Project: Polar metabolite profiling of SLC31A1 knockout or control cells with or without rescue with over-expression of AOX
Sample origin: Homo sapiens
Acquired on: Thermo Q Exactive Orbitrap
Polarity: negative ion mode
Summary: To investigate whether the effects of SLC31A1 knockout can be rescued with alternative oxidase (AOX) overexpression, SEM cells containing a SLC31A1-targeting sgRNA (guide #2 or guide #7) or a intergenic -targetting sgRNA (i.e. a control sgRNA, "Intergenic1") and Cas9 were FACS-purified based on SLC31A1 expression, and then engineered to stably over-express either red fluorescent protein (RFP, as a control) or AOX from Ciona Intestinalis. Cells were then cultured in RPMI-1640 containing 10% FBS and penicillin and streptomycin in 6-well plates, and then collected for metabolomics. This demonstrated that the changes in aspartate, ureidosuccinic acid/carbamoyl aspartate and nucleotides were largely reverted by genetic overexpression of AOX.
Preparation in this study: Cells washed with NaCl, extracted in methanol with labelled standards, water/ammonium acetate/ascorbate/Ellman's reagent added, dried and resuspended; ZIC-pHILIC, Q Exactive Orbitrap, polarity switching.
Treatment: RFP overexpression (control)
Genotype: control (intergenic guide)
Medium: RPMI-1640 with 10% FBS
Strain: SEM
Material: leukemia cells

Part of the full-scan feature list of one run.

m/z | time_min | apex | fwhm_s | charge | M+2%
305.025 | 7.77 | 1.5e5 | 8 | - | -
247.063 | 7.77 | 1.3e5 | 15 | - | -
146.018 | 7.77 | 1.2e5 | 8 | - | -
339.057 | 7.77 | 1.0e5 | 6 | - | -
334.881 | 7.77 | 8.5e4 | 9 | - | -
266.999 | 7.79 | 2.1e5 | 15 | - | -
124.988 | 7.79 | 2.4e5 | 21 | - | -
144.002 | 7.79 | 2.1e5 | 14 | - | -
321.083 | 7.79 | 1.4e5 | 21 | - | -
258.023 | 7.79 | 1.1e5 | 10 | - | -
231.032 | 7.79 | 9.9e4 | 9 | - | -
229.997 | 7.79 | 9.7e4 | 11 | - | -
372.079 | 7.79 | 7.7e4 | 16 | - | -
366.073 | 7.81 | 6.4e5 | 9 | - | -
370.017 | 7.81 | 2.1e5 | 11 | - | -
447.993 | 7.81 | 7.4e4 | 9 | - | -
163.082 | 7.82 | 4.5e5 | 9 | - | -
413.095 | 7.82 | 1.3e5 | 9 | - | -
297.038 | 7.82 | 9.8e4 | 5 | - | -
383.083 | 7.82 | 9.6e4 | 7 | - | -
341.074 | 7.82 | 8.4e4 | 21 | - | -
174.041 | 7.82 | 8.2e4 | 6 | - | -
357.057 | 7.82 | 8.1e4 | 11 | - | -
313.034 | 7.82 | 7.0e4 | 9 | - | -
381.068 | 7.84 | 1.0e5 | 13 | - | -
446.991 | 7.84 | 5.6e5 | 8 | - | -
515.035 | 7.84 | 4.2e5 | 9 | 1 | -
167.021 | 7.84 | 3.7e5 | 11 | - | -
356.056 | 7.84 | 3.1e5 | 20 | - | -
365.014 | 7.84 | 2.9e5 | 9 | 1 | -
350.043 | 7.84 | 2.5e5 | 12 | - | -
220.984 | 7.84 | 2.4e5 | 8 | - | -
365.085 | 7.84 | 1.4e5 | 6 | - | -
394.009 | 7.84 | 1.3e5 | 15 | - | -
85.009 | 7.84 | 1.1e5 | 8 | - | -
513.058 | 7.84 | 1.0e5 | 7 | - | -
399.097 | 7.84 | 9.4e4 | 6 | - | -
222.981 | 7.84 | 8.9e4 | 5 | - | -
345.068 | 7.84 | 7.6e4 | 6 | - | -
373.063 | 7.86 | 2.4e5 | 19 | - | -
219.051 | 7.87 | 1.0e6 | 19 | - | -
71.014 | 7.87 | 9.0e5 | 7 | - | -
226.013 | 7.87 | 8.6e5 | 12 | - | -
201.052 | 7.87 | 6.5e5 | 12 | - | -
211.002 | 7.87 | 4.5e5 | 12 | - | -
371.030 | 7.87 | 2.8e5 | 6 | - | -
267.072 | 7.87 | 2.2e5 | 14 | - | -
359.084 | 7.87 | 2.1e5 | 6 | - | -
293.069 | 7.87 | 1.8e5 | 7 | - | -
535.053 | 7.87 | 1.8e5 | 9 | - | -
397.063 | 7.87 | 1.5e5 | 11 | - | -
353.037 | 7.87 | 1.5e5 | 18 | - | -
354.069 | 7.87 | 1.2e5 | 4 | - | -
352.057 | 7.87 | 1.0e5 | 10 | - | -
260.050 | 7.87 | 9.0e4 | 10 | - | -
325.186 | 7.87 | 8.8e4 | 3 | - | -
481.024 | 7.87 | 8.6e4 | 9 | - | -
264.061 | 7.87 | 8.2e4 | 4 | - | -
441.090 | 7.89 | 1.6e5 | 27 | - | -
353.018 | 7.89 | 8.5e4 | 7 | - | -
339.075 | 7.89 | 1.7e6 | 12 | 1 | -
336.062 | 7.89 | 1.5e6 | 9 | - | -
341.019 | 7.89 | 1.4e6 | 9 | 1 | -
185.009 | 7.89 | 1.1e6 | 20 | - | -
316.991 | 7.89 | 1.1e6 | 11 | - | -
338.062 | 7.89 | 9.4e5 | 7 | - | -
263.058 | 7.89 | 9.4e5 | 10 | - | -
196.055 | 7.89 | 8.1e5 | 13 | - | -
487.041 | 7.89 | 5.5e5 | 4 | 1 | 13
105.008 | 7.89 | 5.1e5 | 15 | - | -
323.009 | 7.89 | 3.7e5 | 4 | 1 | -
228.000 | 7.89 | 2.9e5 | 24 | - | -
369.086 | 7.89 | 2.7e5 | 10 | - | -
73.029 | 7.89 | 2.5e5 | 15 | - | -
102.975 | 7.89 | 2.5e5 | 6 | - | -
418.996 | 7.89 | 2.3e5 | 10 | - | -
459.100 | 7.89 | 2.1e5 | 22 | - | -
343.035 | 7.89 | 1.9e5 | 7 | - | -
212.057 | 7.89 | 1.9e5 | 7 | - | -
323.026 | 7.89 | 1.8e5 | 7 | - | -
343.068 | 7.89 | 1.8e5 | 6 | - | -
209.990 | 7.89 | 1.6e5 | 7 | - | -
395.045 | 7.89 | 1.4e5 | 10 | - | -
247.027 | 7.89 | 1.1e5 | 6 | - | -
517.050 | 7.89 | 1.1e5 | 6 | - | -
258.986 | 7.89 | 1.1e5 | 4 | - | -
405.088 | 7.89 | 1.0e5 | 7 | - | -
370.063 | 7.89 | 9.5e4 | 4 | - | -
563.051 | 7.89 | 9.4e4 | 4 | - | -
380.092 | 7.89 | 9.3e4 | 4 | - | -
167.045 | 7.92 | 1.1e6 | 10 | - | -
135.022 | 7.92 | 7.1e5 | 9 | - | -
155.000 | 7.92 | 7.1e5 | 6 | - | -
213.982 | 7.92 | 4.6e5 | 62 | - | -
189.041 | 7.92 | 3.7e5 | 15 | - | -
103.031 | 7.92 | 2.4e5 | 12 | - | -
357.069 | 7.92 | 2.0e5 | 6 | - | -
331.088 | 7.92 | 1.4e5 | 4 | - | -
229.997 | 7.92 | 1.4e5 | 4 | - | -
317.994 | 7.92 | 1.2e5 | 12 | - | -
230.987 | 7.92 | 1.1e5 | 4 | - | -
448.080 | 7.92 | 9.6e4 | 4 | - | -
320.999 | 7.94 | 1.6e6 | 10 | - | -
329.073 | 7.94 | 1.6e6 | 7 | 1 | -
338.078 | 7.94 | 4.8e5 | 10 | - | -
197.808 | 7.94 | 4.7e5 | 12 | - | -
195.811 | 7.94 | 4.0e5 | 13 | - | -
361.078 | 7.94 | 3.3e5 | 16 | - | -
229.977 | 7.94 | 2.9e5 | 49 | - | -
351.056 | 7.94 | 2.5e5 | 10 | - | -
333.084 | 7.94 | 1.5e5 | 41 | - | -
276.988 | 7.94 | 1.4e5 | 4 | - | -
313.024 | 7.96 | 1.1e6 | 7 | 1 | -
459.046 | 7.96 | 3.0e5 | 7 | - | -
431.053 | 7.96 | 1.5e5 | 7 | - | -
391.002 | 7.96 | 1.1e5 | 7 | - | -
321.046 | 7.97 | 9.2e5 | 15 | - | -
249.043 | 7.97 | 5.4e5 | 10 | - | -
295.013 | 7.97 | 3.1e5 | 6 | - | -
318.986 | 7.97 | 1.7e5 | 6 | - | -
322.002 | 7.97 | 1.6e5 | 9 | - | -
350.976 | 7.97 | 1.3e5 | 4 | - | -
292.068 | 7.97 | 1.3e5 | 4 | - | -
139.023 | 7.99 | 4.2e5 | 7 | - | -
192.989 | 7.99 | 2.9e5 | 9 | - | -
250.029 | 7.99 | 1.6e5 | 4 | - | -
244.023 | 7.99 | 1.5e5 | 4 | - | -
578.950 | 7.99 | 1.5e5 | 4 | - | -
273.073 | 7.99 | 1.5e5 | 7 | - | -
469.031 | 7.99 | 1.4e5 | 4 | - | -
287.040 | 7.99 | 1.4e5 | 6 | - | -
403.557 | 7.99 | 1.3e5 | 6 | - | -
312.050 | 7.99 | 1.2e5 | 3 | - | -
154.999 | 8.02 | 6.4e5 | 7 | - | -
343.052 | 8.02 | 3.9e5 | 6 | - | -
291.084 | 8.02 | 3.4e5 | 13 | 1 | -
315.057 | 8.02 | 3.0e5 | 6 | - | -
246.023 | 8.02 | 2.8e5 | 4 | - | -
330.021 | 8.02 | 2.2e5 | 4 | - | -
223.046 | 8.02 | 1.9e5 | 4 | - | -
315.034 | 8.02 | 1.9e5 | 20 | - | -
283.067 | 8.02 | 1.7e5 | 4 | - | -
392.092 | 8.02 | 1.6e5 | 4 | - | -
220.984 | 8.02 | 1.5e5 | 4 | - | -
312.066 | 8.02 | 1.4e5 | 7 | - | -
417.067 | 8.02 | 1.4e5 | 4 | - | -
321.064 | 8.02 | 1.1e5 | 4 | - | -
145.005 | 8.04 | 1.6e6 | 12 | - | -
149.046 | 8.04 | 7.3e5 | 10 | - | -
189.004 | 8.04 | 3.6e5 | 35 | - | -
72.993 | 8.04 | 3.5e5 | 30 | - | -
305.016 | 8.04 | 3.4e5 | 9 | - | -
283.057 | 8.04 | 3.0e5 | 4 | - | -
311.052 | 8.04 | 2.9e5 | 7 | - | -
331.029 | 8.04 | 2.6e5 | 23 | - | -
369.003 | 8.04 | 2.1e5 | 3 | - | -
234.062 | 8.04 | 1.8e5 | 4 | - | -
375.999 | 8.04 | 1.7e5 | 11 | - | -
366.056 | 8.04 | 1.4e5 | 9 | - | -
311.063 | 8.06 | 1.3e6 | 14 | - | -
249.025 | 8.07 | 1.3e6 | 45 | - | -
365.054 | 8.07 | 1.0e6 | 9 | - | -
134.989 | 8.07 | 5.0e5 | 11 | - | -
196.986 | 8.07 | 5.0e5 | 8 | - | -
216.994 | 8.07 | 4.8e5 | 9 | - | -
152.996 | 8.07 | 3.7e5 | 18 | - | -
364.058 | 8.07 | 3.2e5 | 8 | - | -
384.051 | 8.07 | 3.0e5 | 8 | - | -
351.094 | 8.07 | 2.5e5 | 10 | 1 | -
371.047 | 8.07 | 1.9e5 | 11 | - | -
316.037 | 8.07 | 1.6e5 | 20 | - | -
339.057 | 8.07 | 1.5e5 | 3 | - | -
395.084 | 8.07 | 1.5e5 | 5 | - | -
304.068 | 8.07 | 1.4e5 | 5 | - | -
349.016 | 8.07 | 1.3e5 | 5 | - | -
214.997 | 8.09 | 1.3e6 | 12 | - | -
130.015 | 8.09 | 8.4e5 | 36 | - | -
85.030 | 8.09 | 7.4e5 | 23 | - | -
210.983 | 8.09 | 6.6e5 | 62 | - | -
228.010 | 8.09 | 4.2e5 | 4 | - | -
202.973 | 8.09 | 4.0e5 | 14 | - | -
86.001 | 8.09 | 4.0e5 | 12 | - | -
405.067 | 8.09 | 2.7e5 | 20 | - | -
292.068 | 8.09 | 2.1e5 | 5 | - | -
401.056 | 8.09 | 1.8e5 | 5 | - | -
392.037 | 8.09 | 1.6e5 | 9 | - | -
393.069 | 8.09 | 1.5e5 | 5 | 1 | -
391.065 | 8.09 | 1.2e5 | 8 | - | -
383.048 | 8.11 | 1.4e6 | 8 | - | -
145.001 | 8.12 | 7.3e5 | 8 | - | -
148.022 | 8.12 | 6.7e5 | 11 | - | -
317.033 | 8.12 | 6.6e5 | 16 | - | -
323.043 | 8.12 | 3.5e5 | 18 | - | -
299.022 | 8.12 | 3.4e5 | 8 | 1 | -
313.018 | 8.12 | 3.1e5 | 9 | - | -
124.988 | 8.12 | 3.0e5 | 15 | - | -
290.041 | 8.12 | 2.7e5 | 8 | - | -
405.029 | 8.12 | 2.5e5 | 8 | - | -
88.040 | 8.12 | 2.5e5 | 12 | - | -
325.079 | 8.12 | 1.9e5 | 5 | - | -
283.046 | 8.12 | 1.9e5 | 8 | - | -
347.062 | 8.12 | 1.7e5 | 5 | - | -
379.033 | 8.12 | 1.6e5 | 8 | - | -
280.984 | 8.12 | 1.4e5 | 5 | - | -
244.023 | 8.12 | 1.4e5 | 8 | - | -
391.033 | 8.14 | 1.1e6 | 9 | - | -
362.042 | 8.14 | 5.6e5 | 8 | - | -
288.041 | 8.14 | 4.0e5 | 15 | - | -
345.028 | 8.14 | 2.9e5 | 9 | - | -
323.080 | 8.14 | 1.0e5 | 17 | - | -
192.023 | 8.14 | 1.3e6 | 14 | - | -
145.025 | 8.14 | 1.1e6 | 9 | - | -
145.026 | 8.14 | 9.5e5 | 9 | - | -
235.046 | 8.14 | 9.5e5 | 12 | - | -
140.983 | 8.14 | 7.5e5 | 15 | - | -
135.025 | 8.14 | 7.4e5 | 6 | - | -
373.079 | 8.14 | 7.4e5 | 24 | - | -
174.041 | 8.14 | 6.3e5 | 29 | - | -
364.041 | 8.14 | 4.3e5 | 5 | - | -
285.026 | 8.14 | 3.0e5 | 20 | - | -
390.036 | 8.14 | 2.8e5 | 9 | - | -
395.065 | 8.14 | 1.7e5 | 11 | - | -
319.032 | 8.14 | 1.6e5 | 5 | - | -
239.003 | 8.14 | 1.4e5 | 5 | - | -
352.057 | 8.14 | 1.4e5 | 5 | - | -
427.075 | 8.14 | 1.4e5 | 5 | - | -
379.070 | 8.14 | 1.4e5 | 9 | - | -
344.031 | 8.14 | 1.4e5 | 6 | - | -
322.049 | 8.14 | 1.3e5 | 35 | - | -
350.976 | 8.14 | 1.3e5 | 5 | - | -
363.075 | 8.14 | 1.3e5 | 5 | - | -
305.033 | 8.14 | 1.3e5 | 5 | - | -
298.026 | 8.14 | 1.2e5 | 6 | - | -
286.057 | 8.14 | 1.1e5 | 5 | - | -
145.033 | 8.17 | 8.0e5 | 6 | - | -
189.041 | 8.17 | 2.6e5 | 9 | - | -
267.072 | 8.17 | 1.9e5 | 17 | - | -
367.089 | 8.17 | 1.5e5 | 5 | - | -
222.992 | 8.17 | 1.4e5 | 5 | - | -
246.058 | 8.17 | 1.1e5 | 5 | - | -
318.052 | 8.17 | 1.1e5 | 5 | - | -
297.023 | 8.17 | 1.1e5 | 9 | - | -
200.020 | 8.19 | 2.2e5 | 9 | - | -
351.075 | 8.19 | 1.5e5 | 5 | - | -
469.084 | 8.19 | 8.6e4 | 24 | - | -
409.044 | 8.19 | 8.2e4 | 11 | - | -
253.057 | 8.21 | 3.0e5 | 17 | - | -
363.094 | 8.22 | 2.2e5 | 27 | - | -
374.082 | 8.22 | 1.8e5 | 15 | - | -
320.064 | 8.22 | 1.3e5 | 17 | - | -
134.046 | 8.22 | 1.0e5 | 11 | - | -
321.028 | 8.22 | 9.6e4 | 8 | - | -
406.071 | 8.22 | 8.1e4 | 6 | - | -
266.999 | 8.22 | 8.1e4 | 5 | - | -
323.009 | 8.22 | 7.8e4 | 5 | - | -
318.036 | 8.22 | 7.6e4 | 14 | - | -
563.950 | 8.24 | 8.3e4 | 23 | - | -
144.965 | 8.24 | 5.0e5 | 5 | - | -
353.054 | 8.24 | 3.7e5 | 33 | - | -
174.013 | 8.24 | 2.5e5 | 30 | - | -
351.038 | 8.24 | 2.4e5 | 20 | - | -
381.049 | 8.24 | 2.3e5 | 5 | - | -
166.015 | 8.24 | 2.0e5 | 27 | - | -
249.043 | 8.24 | 1.8e5 | 5 | - | -
515.090 | 8.24 | 1.7e5 | 18 | - | -
291.052 | 8.24 | 1.4e5 | 5 | - | -
292.068 | 8.24 | 1.3e5 | 5 | - | -
361.042 | 8.24 | 1.1e5 | 11 | - | -
358.016 | 8.24 | 1.1e5 | 5 | - | -
381.030 | 8.24 | 1.0e5 | 5 | - | -
407.063 | 8.24 | 9.7e4 | 8 | - | -
236.050 | 8.24 | 8.6e4 | 5 | - | -
359.024 | 8.24 | 8.6e4 | 5 | - | -
546.959 | 8.24 | 8.5e4 | 12 | - | -
375.076 | 8.26 | 7.4e4 | 9 | - | -
144.968 | 8.27 | 1.1e6 | 12 | - | -
305.052 | 8.27 | 9.8e5 | 14 | - | -
139.985 | 8.27 | 6.3e5 | 17 | - | -
232.055 | 8.27 | 4.5e5 | 11 | 1 | -
349.040 | 8.27 | 2.6e5 | 14 | - | -
141.019 | 8.27 | 2.5e5 | 30 | - | -
179.020 | 8.27 | 2.4e5 | 14 | - | -
233.031 | 8.27 | 1.9e5 | 8 | - | -
120.999 | 8.27 | 1.9e5 | 26 | - | -
142.015 | 8.27 | 1.8e5 | 8 | - | -
279.072 | 8.27 | 1.6e5 | 11 | - | -
162.969 | 8.27 | 1.5e5 | 14 | - | -
303.050 | 8.27 | 1.0e5 | 6 | - | -
246.034 | 8.27 | 9.7e4 | 5 | - | -
350.055 | 8.27 | 8.3e4 | 6 | - | -
353.008 | 8.27 | 8.2e4 | 5 | - | -
287.055 | 8.27 | 7.9e4 | 5 | - | -
169.014 | 8.29 | 1.2e6 | 15 | 1 | -
151.004 | 8.29 | 6.9e5 | 15 | - | -
201.041 | 8.29 | 6.1e5 | 35 | - | -
144.995 | 8.29 | 2.3e5 | 6 | - | -
226.018 | 8.29 | 1.7e5 | 28 | - | -
146.024 | 8.29 | 1.6e5 | 15 | - | -
116.035 | 8.29 | 1.5e5 | 15 | - | -
264.073 | 8.29 | 1.5e5 | 9 | - | -
467.084 | 8.29 | 1.1e5 | 11 | - | -
353.037 | 8.29 | 8.4e4 | 5 | - | -
330.063 | 8.29 | 8.4e4 | 9 | - | -
299.041 | 8.29 | 7.4e4 | 5 | - | -
321.064 | 8.29 | 7.4e4 | 5 | - | -
122.025 | 8.32 | 3.0e5 | 41 | - | -
325.042 | 8.32 | 1.8e5 | 15 | - | -
199.025 | 8.32 | 1.8e5 | 9 | - | -
173.046 | 8.32 | 1.5e5 | 9 | - | -
127.040 | 8.32 | 1.4e5 | 23 | - | -
403.070 | 8.32 | 8.5e4 | 8 | - | -
97.973 | 8.32 | 7.9e4 | 6 | - | -
437.076 | 8.32 | 7.4e4 | 9 | - | -
121.030 | 8.34 | 4.6e5 | 38 | - | -
123.009 | 8.34 | 2.4e5 | 32 | - | -
200.998 | 8.34 | 2.1e5 | 15 | - | -
229.036 | 8.34 | 2.0e5 | 6 | - | -
143.035 | 8.34 | 2.0e5 | 23 | - | -
125.007 | 8.34 | 1.8e5 | 6 | - | -
145.033 | 8.34 | 1.8e5 | 9 | - | -
118.030 | 8.34 | 1.7e5 | 12 | - | -
201.052 | 8.34 | 1.5e5 | 12 | - | -
183.030 | 8.34 | 1.5e5 | 11 | - | -
93.035 | 8.34 | 1.3e5 | 24 | - | -
277.145 | 8.34 | 1.1e5 | 9 | - | -
239.004 | 8.34 | 1.1e5 | 6 | - | -
273.062 | 8.34 | 1.0e5 | 6 | - | -
241.036 | 8.34 | 9.7e4 | 8 | - | -
166.999 | 8.34 | 9.1e4 | 6 | - | -
230.987 | 8.34 | 7.8e4 | 9 | - | -
273.073 | 8.34 | 7.1e4 | 6 | - | -
155.000 | 8.37 | 9.7e5 | 45 | - | -
237.062 | 8.37 | 8.8e5 | 27 | - | -
213.982 | 8.37 | 4.6e5 | 32 | - | -
135.025 | 8.37 | 4.4e5 | 11 | - | -
206.031 | 8.37 | 3.3e5 | 33 | - | -
148.994 | 8.37 | 3.1e5 | 33 | - | -
327.057 | 8.37 | 3.0e5 | 15 | - | -
155.035 | 8.37 | 2.4e5 | 18 | - | -
143.108 | 8.37 | 1.9e5 | 24 | - | -
487.096 | 8.37 | 1.2e5 | 17 | - | -
153.031 | 8.37 | 1.2e5 | 9 | - | -
393.094 | 8.37 | 1.1e5 | 9 | - | -
341.074 | 8.39 | 7.5e4 | 3 | - | -
145.009 | 8.40 | 1.1e6 | 15 | - | -
215.056 | 8.40 | 2.3e5 | 20 | - | -
233.067 | 8.40 | 2.0e5 | 18 | - | -
234.062 | 8.40 | 1.8e5 | 15 | - | -
185.009 | 8.40 | 1.5e5 | 8 | - | -
593.101 | 8.40 | 1.3e5 | 17 | - | -
238.065 | 8.40 | 1.3e5 | 14 | - | -
129.031 | 8.40 | 1.2e5 | 6 | - | -
227.202 | 8.40 | 1.1e5 | 21 | - | -
161.046 | 8.40 | 1.1e5 | 6 | - | -
100.012 | 8.40 | 9.2e4 | 6 | - | -
607.940 | 8.40 | 8.6e4 | 20 | - | -
136.040 | 8.42 | 2.0e5 | 29 | - | -
371.020 | 8.42 | 1.7e5 | 15 | - | -
145.001 | 8.42 | 1.5e5 | 16 | - | -
395.046 | 8.42 | 1.4e5 | 9 | - | -
269.030 | 8.42 | 1.3e5 | 5 | - | -
402.015 | 8.42 | 1.1e5 | 11 | 1 | -
138.023 | 8.42 | 1.1e5 | 9 | - | -
201.017 | 8.42 | 1.0e5 | 6 | - | -
135.945 | 8.42 | 1.0e5 | 8 | - | -
309.083 | 8.42 | 8.7e4 | 8 | - | -
393.068 | 8.42 | 8.6e4 | 5 | - | -
109.041 | 8.42 | 7.8e4 | 11 | - | -
118.051 | 8.45 | 8.1e5 | 16 | - | -
257.981 | 8.45 | 6.6e5 | 3 | - | -
255.992 | 8.45 | 4.2e5 | 9 | - | -
231.062 | 8.45 | 2.9e5 | 8 | - | -
196.055 | 8.45 | 2.3e5 | 13 | - | -
308.099 | 8.45 | 1.8e5 | 16 | - | -
269.014 | 8.45 | 1.8e5 | 15 | - | -
108.004 | 8.45 | 1.7e5 | 24 | - | -
122.991 | 8.45 | 1.6e5 | 18 | - | -
135.072 | 8.45 | 1.3e5 | 13 | - | -
365.073 | 8.45 | 1.1e5 | 14 | - | -
343.034 | 8.45 | 1.0e5 | 8 | - | -
276.073 | 8.45 | 9.7e4 | 5 | - | -
199.991 | 8.45 | 9.1e4 | 15 | - | -
260.992 | 8.45 | 8.2e4 | 5 | - | -
203.020 | 8.47 | 1.7e6 | 12 | - | -
168.013 | 8.47 | 1.1e6 | 14 | - | -
336.063 | 8.47 | 9.6e5 | 16 | - | -
291.072 | 8.47 | 9.1e5 | 24 | - | -
310.067 | 8.47 | 6.1e5 | 15 | - | -
144.968 | 8.47 | 4.9e5 | 6 | - | -
357.068 | 8.47 | 4.9e5 | 14 | - | -
341.079 | 8.47 | 4.3e5 | 12 | - | -
369.086 | 8.47 | 4.2e5 | 10 | - | -
329.073 | 8.47 | 2.6e5 | 12 | - | -
193.036 | 8.47 | 2.6e5 | 16 | - | -
123.062 | 8.47 | 2.5e5 | 12 | - | -
212.003 | 8.47 | 2.5e5 | 24 | - | -
137.025 | 8.47 | 2.1e5 | 32 | - | -
401.057 | 8.47 | 1.8e5 | 8 | - | -
161.036 | 8.47 | 1.7e5 | 8 | - | -
209.989 | 8.47 | 1.6e5 | 7 | - | -
